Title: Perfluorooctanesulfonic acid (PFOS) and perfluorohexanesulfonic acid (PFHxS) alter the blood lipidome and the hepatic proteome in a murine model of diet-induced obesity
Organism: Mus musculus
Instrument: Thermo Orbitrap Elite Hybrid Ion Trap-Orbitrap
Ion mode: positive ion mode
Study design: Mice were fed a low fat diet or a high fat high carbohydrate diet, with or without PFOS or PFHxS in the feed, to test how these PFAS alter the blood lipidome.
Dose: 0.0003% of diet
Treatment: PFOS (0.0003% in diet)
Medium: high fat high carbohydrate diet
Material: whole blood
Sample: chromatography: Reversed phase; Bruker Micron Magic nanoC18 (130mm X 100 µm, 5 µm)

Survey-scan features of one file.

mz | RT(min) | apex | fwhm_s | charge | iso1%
441.297 | 33.58 | 6.3e3 | 89 | 1 | 28
815.213 | 33.58 | 4.8e3 | 19 | - | -
503.318 | 33.58 | 2.1e3 | 21 | - | -
469.328 | 33.58 | 1.8e3 | 71 | - | -
421.329 | 33.58 | 1.7e3 | 99 | - | -
704.211 | 33.58 | 1.5e3 | 26 | - | -
447.292 | 33.58 | 1.0e3 | 47 | - | -
400.020 | 33.65 | 1.9e3 | 112 | - | -
455.313 | 33.65 | 1.3e3 | 133 | - | -
456.120 | 33.65 | 1.1e3 | 25 | - | -
741.479 | 33.65 | 8.2e2 | 34 | - | -
413.096 | 33.71 | 7.3e3 | 39 | - | -
351.178 | 33.71 | 6.0e3 | 78 | 1 | 17
503.134 | 33.71 | 5.0e3 | 29 | - | -
441.072 | 33.71 | 3.6e3 | 105 | - | -
401.036 | 33.71 | 3.5e3 | 41 | - | -
359.240 | 33.71 | 3.3e3 | 86 | - | -
357.203 | 33.71 | 2.4e3 | 95 | - | -
576.328 | 33.71 | 2.3e3 | 192 | - | -
435.199 | 33.71 | 1.3e3 | 52 | - | -
387.098 | 33.71 | 1.3e3 | 103 | - | -
369.225 | 33.71 | 1.3e3 | 108 | - | -
830.545 | 33.71 | 1.3e3 | 248 | - | -
403.209 | 33.71 | 1.2e3 | 86 | - | -
394.083 | 33.71 | 1.1e3 | 110 | - | -
547.357 | 33.71 | 1.0e3 | 23 | - | -
465.246 | 33.71 | 8.3e2 | 50 | - | -
475.018 | 33.75 | 3.8e3 | 85 | - | -
365.106 | 33.75 | 2.1e3 | 100 | - | -
397.183 | 33.75 | 1.8e3 | 80 | - | -
381.021 | 33.75 | 1.7e3 | 124 | - | -
437.214 | 33.75 | 1.5e3 | 154 | - | -
699.930 | 33.75 | 1.3e3 | 47 | - | -
445.241 | 33.75 | 1.1e3 | 7 | - | -
481.241 | 33.75 | 9.5e2 | 70 | - | -
722.445 | 33.75 | 9.2e2 | 30 | - | -
459.096 | 33.75 | 7.3e2 | 24 | - | -
455.225 | 33.77 | 5.1e3 | 15 | 1 | 29
536.333 | 33.77 | 3.2e3 | 323 | - | -
361.032 | 33.77 | 1.7e3 | 74 | - | -
697.452 | 33.77 | 1.0e3 | 63 | 2 | 95
369.152 | 33.77 | 9.8e2 | 34 | - | -
522.355 | 33.77 | 9.7e2 | 19 | - | -
515.086 | 33.77 | 9.5e2 | 16 | - | -
538.350 | 33.77 | 7.5e2 | 9 | - | -
365.136 | 33.80 | 2.9e3 | 118 | - | -
351.087 | 33.80 | 2.7e3 | 49 | - | -
551.107 | 33.80 | 1.9e3 | 28 | - | -
361.162 | 33.80 | 1.8e3 | 77 | - | -
351.251 | 33.80 | 1.4e3 | 112 | - | -
383.240 | 33.80 | 9.8e2 | 36 | - | -
622.900 | 33.80 | 9.7e2 | 15 | - | -
533.097 | 33.83 | 6.0e3 | 28 | 1 | 32
414.061 | 33.83 | 5.3e3 | 76 | - | -
363.177 | 33.83 | 3.7e3 | 91 | - | -
409.220 | 33.83 | 2.1e3 | 46 | - | -
702.438 | 33.83 | 1.8e3 | 106 | - | -
363.141 | 33.83 | 1.7e3 | 64 | - | -
358.049 | 33.83 | 1.1e3 | 76 | - | -
743.956 | 33.83 | 1.0e3 | 72 | - | -
417.049 | 33.90 | 7.5e3 | 53 | 1 | 16
590.308 | 33.90 | 6.2e3 | 83 | - | -
421.219 | 33.90 | 2.2e3 | 62 | - | -
375.178 | 33.90 | 2.1e3 | 61 | - | -
353.157 | 33.90 | 2.1e3 | 64 | - | -
353.194 | 33.90 | 1.9e3 | 120 | - | -
573.089 | 33.90 | 1.6e3 | 16 | - | -
572.296 | 33.90 | 1.4e3 | 55 | - | -
421.183 | 33.90 | 1.4e3 | 54 | - | -
391.173 | 33.90 | 1.2e3 | 85 | - | -
459.024 | 33.90 | 1.2e3 | 105 | - | -
565.087 | 33.90 | 1.0e3 | 18 | - | -
427.068 | 33.90 | 7.7e2 | 10 | - | -
353.146 | 33.92 | 1.9e3 | 24 | - | -
393.225 | 33.92 | 1.8e3 | 138 | - | -
405.188 | 33.92 | 1.7e3 | 78 | - | -
373.198 | 33.92 | 1.6e3 | 128 | - | -
363.022 | 33.92 | 1.5e3 | 102 | - | -
518.322 | 33.92 | 1.4e3 | 223 | - | -
666.925 | 33.92 | 1.4e3 | 117 | - | -
425.215 | 33.97 | 4.2e3 | 93 | 1 | 23
381.188 | 33.97 | 2.8e3 | 108 | - | -
457.128 | 33.97 | 2.7e3 | 22 | - | -
367.173 | 33.97 | 2.7e3 | 113 | - | -
365.157 | 33.97 | 2.7e3 | 100 | - | -
352.267 | 33.97 | 2.7e3 | 61 | - | -
397.275 | 33.97 | 2.5e3 | 129 | - | -
367.209 | 33.97 | 2.5e3 | 119 | - | -
379.172 | 33.97 | 2.4e3 | 83 | - | -
501.109 | 33.97 | 2.4e3 | 19 | - | -
383.156 | 33.97 | 2.3e3 | 21 | - | -
357.146 | 33.97 | 2.2e3 | 39 | - | -
351.142 | 33.97 | 1.9e3 | 80 | - | -
423.199 | 33.97 | 1.7e3 | 124 | - | -
473.057 | 33.97 | 1.5e3 | 169 | - | -
383.168 | 33.97 | 1.3e3 | 90 | - | -
350.166 | 33.97 | 1.3e3 | 44 | - | -
453.209 | 33.97 | 1.2e3 | 123 | - | -
385.005 | 33.97 | 1.1e3 | 85 | - | -
547.356 | 33.97 | 1.0e3 | 18 | - | -
491.085 | 33.97 | 9.9e2 | 105 | - | -
381.152 | 33.97 | 9.8e2 | 89 | - | -
385.220 | 33.97 | 9.7e2 | 69 | - | -
383.026 | 33.97 | 9.6e2 | 47 | - | -
526.292 | 33.97 | 9.5e2 | 94 | - | -
724.953 | 33.97 | 8.9e2 | 89 | - | -
361.234 | 34.01 | 9.7e3 | 147 | 1 | 22
381.101 | 34.01 | 7.2e3 | 151 | 1 | 19
351.214 | 34.01 | 4.8e3 | 66 | 1 | 17
365.193 | 34.01 | 4.4e3 | 113 | 1 | 28
382.283 | 34.01 | 3.8e3 | 141 | - | -
395.259 | 34.01 | 3.8e3 | 116 | - | -
427.194 | 34.01 | 2.6e3 | 66 | - | -
359.218 | 34.01 | 2.6e3 | 154 | - | -
381.261 | 34.01 | 2.3e3 | 128 | - | -
407.204 | 34.01 | 2.1e3 | 91 | - | -
379.209 | 34.01 | 2.1e3 | 95 | - | -
405.225 | 34.01 | 2.1e3 | 75 | - | -
369.188 | 34.01 | 2.1e3 | 106 | - | -
395.204 | 34.01 | 1.7e3 | 100 | - | -
567.047 | 34.01 | 1.6e3 | 56 | - | -
369.125 | 34.01 | 1.6e3 | 150 | - | -
363.329 | 34.01 | 1.6e3 | 37 | - | -
415.232 | 34.01 | 1.6e3 | 18 | - | -
385.235 | 34.01 | 1.4e3 | 118 | - | -
397.096 | 34.01 | 1.3e3 | 140 | - | -
433.219 | 34.01 | 1.2e3 | 52 | - | -
548.058 | 34.01 | 1.2e3 | 95 | - | -
377.157 | 34.01 | 1.1e3 | 106 | - | -
619.097 | 34.01 | 9.9e2 | 45 | - | -
371.163 | 34.06 | 2.6e3 | 72 | - | -
389.193 | 34.06 | 1.8e3 | 134 | - | -
677.916 | 34.06 | 1.4e3 | 155 | - | -
426.108 | 34.06 | 1.3e3 | 16 | - | -
395.080 | 34.06 | 1.2e3 | 111 | - | -
359.183 | 34.06 | 1.1e3 | 66 | - | -
655.903 | 34.06 | 1.1e3 | 80 | - | -
397.221 | 34.06 | 9.9e2 | 36 | - | -
479.261 | 34.06 | 9.5e2 | 124 | - | -
532.117 | 34.06 | 9.5e2 | 35 | - | -
465.246 | 34.06 | 9.4e2 | 52 | - | -
382.044 | 34.06 | 9.0e2 | 39 | - | -
374.114 | 34.12 | 1.1e4 | 14 | 1 | 17
399.021 | 34.12 | 6.9e3 | 93 | - | -
375.155 | 34.12 | 4.0e3 | 11 | - | -
623.154 | 34.12 | 3.4e3 | 11 | - | -
377.193 | 34.12 | 2.2e3 | 91 | - | -
393.188 | 34.12 | 2.0e3 | 75 | - | -
363.214 | 34.12 | 1.8e3 | 124 | - | -
636.399 | 34.12 | 1.2e3 | 119 | - | -
476.019 | 34.12 | 1.2e3 | 78 | - | -
658.914 | 34.12 | 1.2e3 | 93 | - | -
471.220 | 34.12 | 1.2e3 | 46 | - | -
612.290 | 34.12 | 7.5e2 | 27 | - | -
418.995 | 34.16 | 8.7e3 | 172 | 1 | 33
441.152 | 34.16 | 7.7e3 | 14 | 1 | 22
353.230 | 34.16 | 4.7e3 | 16 | - | -
362.024 | 34.16 | 3.5e3 | 80 | - | -
591.311 | 34.16 | 2.7e3 | 47 | - | -
459.078 | 34.16 | 1.8e3 | 91 | - | -
361.266 | 34.16 | 1.7e3 | 93 | - | -
534.318 | 34.16 | 1.5e3 | 186 | - | -
396.068 | 34.16 | 1.3e3 | 166 | - | -
576.409 | 34.16 | 1.1e3 | 32 | - | -
689.439 | 34.16 | 9.2e2 | 28 | - | -
449.251 | 34.16 | 9.2e2 | 47 | - | -
480.157 | 34.19 | 8.8e3 | 71 | 1 | 32
362.326 | 34.19 | 8.8e3 | 37 | - | -
353.100 | 34.19 | 7.5e3 | 9 | - | -
373.104 | 34.19 | 3.6e3 | 27 | - | -
615.178 | 34.19 | 2.4e3 | 16 | - | -
391.209 | 34.19 | 2.4e3 | 143 | - | -
552.329 | 34.19 | 2.3e3 | 101 | - | -
395.105 | 34.19 | 2.1e3 | 18 | - | -
367.074 | 34.19 | 1.9e3 | 28 | - | -
358.248 | 34.19 | 1.7e3 | 53 | - | -
369.012 | 34.19 | 1.5e3 | 97 | - | -
407.241 | 34.19 | 1.4e3 | 157 | - | -
350.202 | 34.19 | 1.2e3 | 44 | - | -
449.096 | 34.19 | 1.0e3 | 18 | - | -
363.251 | 34.19 | 9.0e2 | 13 | - | -
453.141 | 34.19 | 8.6e2 | 21 | - | -
393.014 | 34.24 | 8.3e3 | 27 | - | -
353.040 | 34.24 | 8.2e3 | 33 | - | -
406.353 | 34.24 | 7.0e3 | 49 | 1 | 22
399.250 | 34.24 | 7.0e3 | 34 | 1 | 21
473.039 | 34.24 | 7.0e3 | 53 | 1 | 30
375.097 | 34.24 | 6.1e3 | 13 | - | -
397.078 | 34.24 | 5.5e3 | 133 | 1 | 21
427.059 | 34.24 | 4.2e3 | 76 | - | -
373.220 | 34.24 | 2.9e3 | 91 | - | -
433.277 | 34.24 | 2.4e3 | 16 | - | -
433.047 | 34.24 | 2.0e3 | 171 | - | -
396.975 | 34.24 | 1.9e3 | 45 | - | -
401.058 | 34.24 | 1.9e3 | 20 | - | -
649.240 | 34.24 | 1.8e3 | 9 | - | -
428.891 | 34.24 | 1.8e3 | 20 | - | -
423.136 | 34.24 | 1.7e3 | 11 | - | -
448.099 | 34.24 | 1.7e3 | 137 | - | -
461.212 | 34.24 | 1.6e3 | 28 | - | -
352.981 | 34.24 | 1.6e3 | 47 | - | -
371.316 | 34.24 | 1.5e3 | 58 | - | -
437.152 | 34.24 | 1.5e3 | 18 | - | -
574.312 | 34.24 | 1.4e3 | 170 | - | -
413.007 | 34.24 | 1.4e3 | 57 | - | -
517.049 | 34.24 | 1.3e3 | 30 | - | -
381.225 | 34.24 | 1.3e3 | 124 | - | -
359.204 | 34.24 | 1.2e3 | 73 | - | -
698.466 | 34.24 | 1.1e3 | 79 | - | -
503.296 | 34.24 | 1.1e3 | 28 | - | -
419.315 | 34.24 | 9.2e2 | 56 | - | -
522.355 | 34.24 | 8.8e2 | 24 | - | -
675.438 | 34.24 | 8.5e2 | 20 | - | -
415.069 | 34.27 | 5.9e3 | 145 | 1 | 22
371.240 | 34.27 | 5.2e3 | 18 | - | -
375.214 | 34.27 | 2.7e3 | 149 | - | -
521.117 | 34.27 | 2.5e3 | 145 | 1 | 45
815.212 | 34.27 | 2.5e3 | 43 | - | -
361.198 | 34.27 | 2.3e3 | 119 | - | -
489.113 | 34.27 | 2.0e3 | 36 | - | -
429.245 | 34.27 | 1.9e3 | 13 | - | -
357.260 | 34.27 | 1.9e3 | 268 | - | -
539.145 | 34.27 | 1.4e3 | 96 | - | -
419.204 | 34.27 | 1.3e3 | 121 | - | -
427.088 | 34.27 | 1.2e3 | 51 | - | -
371.277 | 34.27 | 1.0e3 | 102 | - | -
474.076 | 34.27 | 1.0e3 | 109 | - | -
565.088 | 34.27 | 1.0e3 | 43 | - | -
435.235 | 34.30 | 1.9e3 | 31 | - | -
365.230 | 34.30 | 1.5e3 | 147 | - | -
593.327 | 34.30 | 1.1e3 | 115 | - | -
417.224 | 34.30 | 9.2e2 | 25 | - | -
596.143 | 34.38 | 7.4e3 | 13 | - | -
563.375 | 34.38 | 4.2e3 | 19 | - | -
558.420 | 34.38 | 1.2e3 | 16 | - | -
383.276 | 34.38 | 1.1e3 | 70 | - | -
384.080 | 34.38 | 7.9e2 | 19 | - | -
451.230 | 34.45 | 1.7e3 | 110 | - | -
741.193 | 34.45 | 1.3e3 | 33 | - | -
401.230 | 34.45 | 8.7e2 | 32 | - | -
556.172 | 34.53 | 8.7e3 | 118 | 1 | 31
373.081 | 34.53 | 5.9e3 | 159 | - | -
537.148 | 34.53 | 4.7e3 | 134 | 1 | 32
415.087 | 34.53 | 3.6e3 | 107 | - | -
850.249 | 34.53 | 2.7e3 | 44 | 1 | 72
776.230 | 34.53 | 2.5e3 | 44 | - | -
415.201 | 34.53 | 2.1e3 | 18 | - | -
816.211 | 34.53 | 1.6e3 | 37 | - | -
733.467 | 34.53 | 1.2e3 | 19 | - | -
856.205 | 34.53 | 1.1e3 | 29 | - | -
742.194 | 34.53 | 1.1e3 | 21 | - | -
395.117 | 34.53 | 1.0e3 | 72 | - | -
547.075 | 34.57 | 1.4e3 | 346 | - | -
379.246 | 34.57 | 8.8e2 | 62 | - | -
399.039 | 34.57 | 8.2e2 | 24 | - | -
368.103 | 34.62 | 3.7e3 | 33 | - | -
450.378 | 34.62 | 2.8e3 | 49 | - | -
490.106 | 34.62 | 2.1e3 | 105 | - | -
370.313 | 34.62 | 1.8e3 | 51 | - | -
384.329 | 34.62 | 1.0e3 | 51 | - | -
494.404 | 34.68 | 1.7e3 | 55 | - | -
417.282 | 34.68 | 1.4e3 | 71 | - | -
403.246 | 34.68 | 1.3e3 | 194 | - | -
391.284 | 34.68 | 1.1e3 | 135 | - | -
423.148 | 34.68 | 9.2e2 | 29 | - | -
562.110 | 34.74 | 9.1e3 | 155 | - | -
490.088 | 34.74 | 3.3e3 | 147 | - | -
399.046 | 34.74 | 1.2e3 | 113 | - | -
360.066 | 34.74 | 1.1e3 | 41 | - | -
453.140 | 34.74 | 1.0e3 | 22 | - | -
499.145 | 34.74 | 8.2e2 | 47 | - | -
501.086 | 34.79 | 7.1e3 | 93 | 1 | 28
379.263 | 34.79 | 3.0e3 | 133 | - | -
469.313 | 34.79 | 2.8e3 | 129 | - | -
564.106 | 34.79 | 2.4e3 | 126 | - | -
381.131 | 34.79 | 1.6e3 | 140 | - | -
367.085 | 34.79 | 1.6e3 | 162 | - | -
385.292 | 34.79 | 1.2e3 | 65 | - | -
581.104 | 34.79 | 1.2e3 | 35 | - | -
463.303 | 34.79 | 1.1e3 | 50 | - | -
524.274 | 34.79 | 1.0e3 | 35 | - | -
443.298 | 34.79 | 8.4e2 | 24 | - | -
434.083 | 34.79 | 8.3e2 | 25 | - | -
443.150 | 34.86 | 1.1e4 | 23 | 1 | 17
387.088 | 34.86 | 2.6e3 | 25 | - | -
350.144 | 34.86 | 2.4e3 | 45 | - | -
558.318 | 34.86 | 1.7e3 | 178 | - | -
504.344 | 34.86 | 1.4e3 | 204 | - | -
522.354 | 34.86 | 9.7e2 | 60 | - | -
393.243 | 34.86 | 8.4e2 | 39 | - | -
435.134 | 34.91 | 3.8e3 | 14 | - | -
379.121 | 34.91 | 1.9e3 | 102 | - | -
786.519 | 34.91 | 1.6e3 | 198 | - | -
439.230 | 34.91 | 1.4e3 | 154 | - | -
400.254 | 34.91 | 1.1e3 | 37 | - | -
636.398 | 34.91 | 9.9e2 | 26 | - | -
430.888 | 34.94 | 3.6e3 | 16 | - | -
457.045 | 34.94 | 1.8e3 | 315 | - | -
569.312 | 34.94 | 9.6e2 | 19 | - | -
671.896 | 34.98 | 1.5e3 | 26 | 2 | 78
490.111 | 34.98 | 1.4e3 | 25 | - | -
742.493 | 34.98 | 1.3e3 | 198 | - | -
625.393 | 34.98 | 1.2e3 | 26 | - | -
616.880 | 34.98 | 1.2e3 | 17 | - | -
515.086 | 34.98 | 9.0e2 | 41 | - | -
493.047 | 35.03 | 2.1e3 | 99 | - | -
682.919 | 35.03 | 1.6e3 | 55 | - | -
437.235 | 35.03 | 1.5e3 | 123 | - | -
649.884 | 35.03 | 1.5e3 | 19 | - | -
489.302 | 35.03 | 1.5e3 | 13 | - | -
469.136 | 35.03 | 1.5e3 | 138 | - | -
638.893 | 35.03 | 1.4e3 | 36 | - | -
713.446 | 35.03 | 1.2e3 | 11 | - | -
374.080 | 35.03 | 1.2e3 | 149 | - | -
608.367 | 35.03 | 1.1e3 | 25 | - | -
415.303 | 35.03 | 1.1e3 | 224 | - | -
395.080 | 35.03 | 8.2e2 | 22 | - | -
470.086 | 35.07 | 2.2e3 | 66 | - | -
652.394 | 35.07 | 1.8e3 | 26 | - | -
660.905 | 35.07 | 1.4e3 | 13 | 2 | 88
605.134 | 35.07 | 1.4e3 | 162 | - | -
669.419 | 35.07 | 1.3e3 | 17 | - | -
627.871 | 35.07 | 1.3e3 | 18 | - | -
696.419 | 35.07 | 1.2e3 | 19 | - | -
704.932 | 35.07 | 1.2e3 | 19 | 2 | 90
383.026 | 35.07 | 1.2e3 | 99 | - | -
630.380 | 35.07 | 1.1e3 | 29 | - | -
530.138 | 35.07 | 1.0e3 | 103 | - | -
532.112 | 35.12 | 4.5e3 | 11 | 1 | 48
393.210 | 35.12 | 1.7e3 | 137 | - | -
674.406 | 35.12 | 1.5e3 | 39 | 2 | 78
693.910 | 35.12 | 1.3e3 | 11 | 2 | 84
481.262 | 35.12 | 1.3e3 | 152 | - | -
691.432 | 35.12 | 1.2e3 | 17 | - | -
502.328 | 35.12 | 1.1e3 | 150 | - | -
586.354 | 35.12 | 1.0e3 | 13 | - | -
639.086 | 35.12 | 9.3e2 | 28 | - | -
703.421 | 35.16 | 1.9e3 | 196 | - | -
387.235 | 35.16 | 1.3e3 | 122 | - | -
398.041 | 35.16 | 1.1e3 | 115 | - | -
358.281 | 35.16 | 8.5e2 | 29 | - | -
398.066 | 35.22 | 4.4e3 | 19 | - | -
391.246 | 35.22 | 1.8e3 | 75 | - | -
508.366 | 35.22 | 1.3e3 | 225 | - | -
525.286 | 35.22 | 8.3e2 | 29 | - | -
575.103 | 35.29 | 7.6e3 | 93 | 1 | 39
546.078 | 35.29 | 1.9e3 | 157 | - | -
435.271 | 35.29 | 1.4e3 | 79 | - | -
741.385 | 35.29 | 1.2e3 | 91 | - | -
396.098 | 35.29 | 1.0e3 | 19 | - | -
479.262 | 35.29 | 8.3e2 | 19 | - | -
551.107 | 35.34 | 5.4e3 | 12 | 1 | 30
550.312 | 35.34 | 5.0e3 | 16 | 1 | 31
573.088 | 35.34 | 4.9e3 | 12 | 1 | 35
649.121 | 35.34 | 2.5e3 | 68 | 1 | 51
621.416 | 35.34 | 2.2e3 | 18 | - | -
747.448 | 35.34 | 1.9e3 | 152 | - | -
406.265 | 35.34 | 1.9e3 | 100 | - | -
659.395 | 35.34 | 1.7e3 | 158 | - | -
375.251 | 35.34 | 1.5e3 | 151 | - | -
401.214 | 35.34 | 1.3e3 | 38 | - | -
523.323 | 35.34 | 1.2e3 | 86 | - | -
532.302 | 35.34 | 1.0e3 | 41 | - | -
449.251 | 35.34 | 9.9e2 | 79 | - | -
443.298 | 35.34 | 9.0e2 | 58 | - | -
620.097 | 35.34 | 8.8e2 | 49 | - | -
400.057 | 35.43 | 8.2e2 | 39 | - | -
453.140 | 35.43 | 8.0e2 | 14 | - | -
499.127 | 35.45 | 1.1e3 | 36 | - | -
383.099 | 35.45 | 9.7e2 | 19 | - | -
526.291 | 35.49 | 1.8e3 | 47 | - | -
724.450 | 35.49 | 1.4e3 | 31 | - | -
791.474 | 35.49 | 1.4e3 | 239 | - | -
456.120 | 35.49 | 1.0e3 | 64 | - | -
548.058 | 35.49 | 9.5e2 | 39 | - | -
397.117 | 35.49 | 9.5e2 | 33 | - | -
367.246 | 35.49 | 9.4e2 | 13 | - | -
653.122 | 35.49 | 8.0e2 | 20 | - | -
719.464 | 35.49 | 7.8e2 | 30 | - | -
384.098 | 35.53 | 9.6e3 | 14 | - | -
387.181 | 35.53 | 6.7e3 | 8 | - | -
615.370 | 35.53 | 1.1e3 | 70 | - | -
702.437 | 35.53 | 9.5e2 | 59 | - | -
427.118 | 35.56 | 5.2e3 | 26 | 1 | 29
443.232 | 35.56 | 3.5e3 | 18 | 1 | 41
395.168 | 35.56 | 1.6e3 | 42 | - | -
433.090 | 35.56 | 1.1e3 | 31 | - | -
403.018 | 35.56 | 8.8e2 | 39 | - | -
507.363 | 35.62 | 6.9e3 | 254 | - | -
636.128 | 35.62 | 5.4e3 | 110 | 1 | 62
359.101 | 35.62 | 5.2e3 | 12 | - | -
381.084 | 35.62 | 2.6e3 | 12 | - | -
603.155 | 35.62 | 1.9e3 | 93 | - | -
560.333 | 35.62 | 1.7e3 | 180 | - | -
402.020 | 35.62 | 1.1e3 | 82 | - | -
835.500 | 35.62 | 1.0e3 | 110 | - | -
667.174 | 35.62 | 9.3e2 | 22 | - | -
499.090 | 35.62 | 8.1e2 | 23 | - | -
415.246 | 35.62 | 8.0e2 | 16 | - | -
437.227 | 35.69 | 2.4e3 | 14 | - | -
